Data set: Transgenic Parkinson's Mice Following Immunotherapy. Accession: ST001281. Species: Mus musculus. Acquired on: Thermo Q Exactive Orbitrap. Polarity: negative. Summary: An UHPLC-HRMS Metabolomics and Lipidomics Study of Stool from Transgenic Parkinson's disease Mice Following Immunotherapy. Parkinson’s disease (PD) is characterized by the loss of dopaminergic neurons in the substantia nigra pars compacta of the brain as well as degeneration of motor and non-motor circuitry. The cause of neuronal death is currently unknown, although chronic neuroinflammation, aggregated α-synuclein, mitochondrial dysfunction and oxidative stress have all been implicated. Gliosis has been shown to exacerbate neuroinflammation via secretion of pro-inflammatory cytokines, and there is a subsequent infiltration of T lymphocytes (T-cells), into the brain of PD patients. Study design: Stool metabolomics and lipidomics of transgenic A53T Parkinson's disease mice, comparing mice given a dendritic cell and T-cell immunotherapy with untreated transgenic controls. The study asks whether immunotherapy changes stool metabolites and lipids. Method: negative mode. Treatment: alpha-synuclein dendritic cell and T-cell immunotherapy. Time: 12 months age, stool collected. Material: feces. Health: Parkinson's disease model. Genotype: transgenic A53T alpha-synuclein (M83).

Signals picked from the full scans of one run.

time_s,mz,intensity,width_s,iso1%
78,818.793,6.4e4,32,-
78,512.169,5.8e4,9,34
78,248.919,4.6e4,8,-
78,380.924,3.6e4,238,-
78,399.184,3.5e4,8,-
78,384.857,3.3e4,7,-
78,1139.047,2.7e4,9,-
78,248.993,2.7e4,10,-
78,602.849,2.7e4,11,-
78,723.802,1.8e4,18,-
78,1126.041,1.7e4,5,-
78,861.111,1.7e4,6,-
78,384.998,1.6e4,3,-
78,696.858,1.5e4,6,-
78,1021.044,1.5e4,6,-
78,1210.743,1.5e4,19,-
78,987.090,1.4e4,6,-
78,295.228,1.4e4,9,-
79,382.912,5.7e4,258,-
79,820.788,4.1e4,19,-
79,906.841,3.5e4,24,-
79,973.117,3.2e4,7,-
79,479.262,3.2e4,8,-
79,814.806,3.1e4,12,-
79,599.817,2.4e4,173,-
79,1120.763,2.2e4,13,-
79,832.833,2.1e4,12,-
79,240.855,1.7e4,19,-
79,1245.067,1.6e4,3,-
79,650.914,1.4e4,34,-
79,967.100,5.7e4,8,39
79,365.270,4.0e4,9,-
79,398.177,2.6e4,9,-
79,972.741,2.5e4,43,-
79,1336.760,1.7e4,6,-
79,701.167,1.6e4,4,-
79,1460.702,1.5e4,4,-
80,970.744,6.2e4,56,-
80,662.823,6.0e4,63,-
80,1103.074,5.4e4,7,34
80,855.116,5.3e4,8,-
80,1003.072,4.7e4,7,-
80,635.892,4.4e4,34,65
80,860.107,4.0e4,7,-
80,607.409,3.4e4,8,-
80,429.217,2.9e4,8,-
80,857.112,2.3e4,6,-
80,990.066,2.1e4,9,-
80,1257.021,1.9e4,6,-
80,1127.061,1.8e4,6,-
80,244.900,1.6e4,6,-
80,819.794,1.6e4,25,-
80,1073.769,1.6e4,23,-
80,991.084,1.4e4,2,-
80,836.765,5.4e4,61,-
80,356.105,5.1e4,2,-
80,985.072,4.5e4,8,47
80,1121.047,4.0e4,8,37
80,837.142,3.7e4,8,-
80,520.799,3.4e4,29,-
80,1239.049,3.3e4,6,-
80,1109.092,3.2e4,7,-
80,540.330,2.9e4,8,-
80,534.151,2.9e4,8,-
80,849.097,2.8e4,8,-
80,859.125,2.7e4,8,-
80,226.990,2.1e4,34,-
80,648.144,2.0e4,7,-
80,862.107,1.9e4,6,-
80,782.829,1.9e4,28,-
80,1065.813,1.9e4,10,-
80,599.872,1.9e4,15,-
80,640.911,1.8e4,16,-
80,1375.023,1.8e4,7,-
80,248.935,1.7e4,5,-
80,444.182,1.6e4,6,-
80,383.855,1.6e4,4,-
80,271.228,1.6e4,8,-
80,868.769,1.4e4,3,-
80,823.152,3.0e4,9,-
80,248.939,2.4e4,14,-
80,602.812,2.1e4,67,-
80,724.799,2.1e4,23,-
80,609.257,2.1e4,8,-
80,496.175,1.6e4,8,-
80,918.803,1.5e4,41,-
81,831.125,3.1e4,8,-
81,1089.751,2.0e4,39,-
81,1466.719,2.0e4,33,-
81,719.859,1.6e4,3,-
81,884.786,1.6e4,7,-
81,944.811,1.5e4,26,-
81,435.234,1.5e4,3,-
81,535.864,4.4e4,127,-
81,671.839,3.6e4,15,-
81,772.863,2.9e4,12,-
81,840.787,1.4e4,26,-
82,648.844,1.6e4,4,-
82,413.347,1.9e4,8,-
82,730.812,2.8e4,41,-
82,591.824,1.9e4,116,-
82,311.899,1.5e4,16,-
83,835.774,2.7e4,43,-
83,212.896,1.7e4,10,-
83,327.921,1.5e4,2,-
83,412.343,6.4e4,9,-
83,866.787,2.4e4,12,-
83,410.327,1.7e4,8,-
83,1070.749,1.7e4,45,-
83,932.776,1.7e4,11,-
83,469.873,1.5e4,60,-
83,384.997,1.4e4,4,-
83,971.751,1.4e4,23,-
84,784.847,2.1e4,42,-
84,951.771,1.8e4,43,-
84,397.169,1.5e4,5,-
84,656.775,1.5e4,12,-
84,380.914,1.4e4,6,-
84,271.832,1.7e4,23,-
84,510.153,2.5e4,9,-
84,514.852,2.3e4,4,-
84,248.915,2.3e4,5,-
84,248.927,1.7e4,2,-
84,454.943,1.4e4,22,-
85,678.446,4.9e4,8,48
85,248.997,2.6e4,2,-
86,352.845,3.8e4,22,-
86,328.875,2.0e4,50,-
86,248.935,1.6e4,3,-
86,411.854,1.5e4,17,-
86,312.172,1.4e4,59,-
86,508.877,2.1e4,21,-
87,941.764,2.0e4,168,-
87,399.830,1.5e4,17,-
87,430.862,2.7e4,21,-
87,701.810,2.0e4,17,-
88,565.835,5.0e4,25,-
88,283.856,2.0e4,20,-
88,475.849,2.2e4,37,-
89,349.848,4.0e4,25,-
89,427.864,2.7e4,20,-
89,356.105,4.8e4,2,-
89,546.909,4.6e4,90,-
89,526.870,1.6e4,11,-
90,750.872,3.6e4,67,-
90,805.789,2.6e4,17,-
90,248.993,2.1e4,5,-
90,397.833,1.7e4,37,-
90,641.854,1.7e4,16,-
90,212.936,1.6e4,9,-
90,1075.741,1.5e4,26,-
90,1100.780,1.5e4,25,-
90,362.875,1.5e4,41,-
90,355.837,6.4e4,22,-
90,519.918,3.3e4,71,-
90,333.877,2.6e4,17,-
90,779.826,2.5e4,21,-
90,502.965,1.7e4,56,-
90,660.825,1.5e4,15,-
90,593.393,1.4e4,6,-
91,828.766,4.5e4,66,-
91,226.990,2.0e4,12,-
91,425.990,1.6e4,57,-
91,354.843,2.5e4,21,-
91,489.871,2.0e4,35,-
92,461.919,2.1e4,154,-
92,368.280,1.4e4,6,-
93,226.989,1.9e4,7,-
93,567.832,1.7e4,28,-
93,554.886,2.8e4,36,-
94,385.016,2.4e4,11,-
94,1042.815,1.4e4,7,-
95,248.921,3.4e4,9,-
95,249.002,3.9e4,5,-
95,212.943,3.4e4,7,-
97,212.902,4.6e4,26,-
97,248.998,3.3e4,3,-
98,327.901,1.9e4,104,-
98,1073.769,1.4e4,12,-
99,236.909,1.4e4,11,-
99,436.283,3.8e4,7,-
99,1090.746,1.7e4,28,-
99,790.866,1.4e4,20,-
100,561.796,3.8e4,98,-
100,248.915,3.6e4,5,-
100,974.761,1.4e4,23,-
100,675.783,2.2e4,63,-
100,248.906,1.8e4,11,-
101,384.861,2.2e4,13,-
101,248.993,2.1e4,2,-
101,226.990,1.9e4,11,-
101,314.083,1.4e4,45,-
102,356.105,3.4e4,3,-
102,248.985,1.6e4,10,-
103,806.839,1.6e4,26,-
103,249.000,4.4e4,2,-
103,248.917,3.7e4,2,-
103,390.268,3.4e4,9,-
103,212.942,3.4e4,3,-
103,212.876,2.9e4,6,-
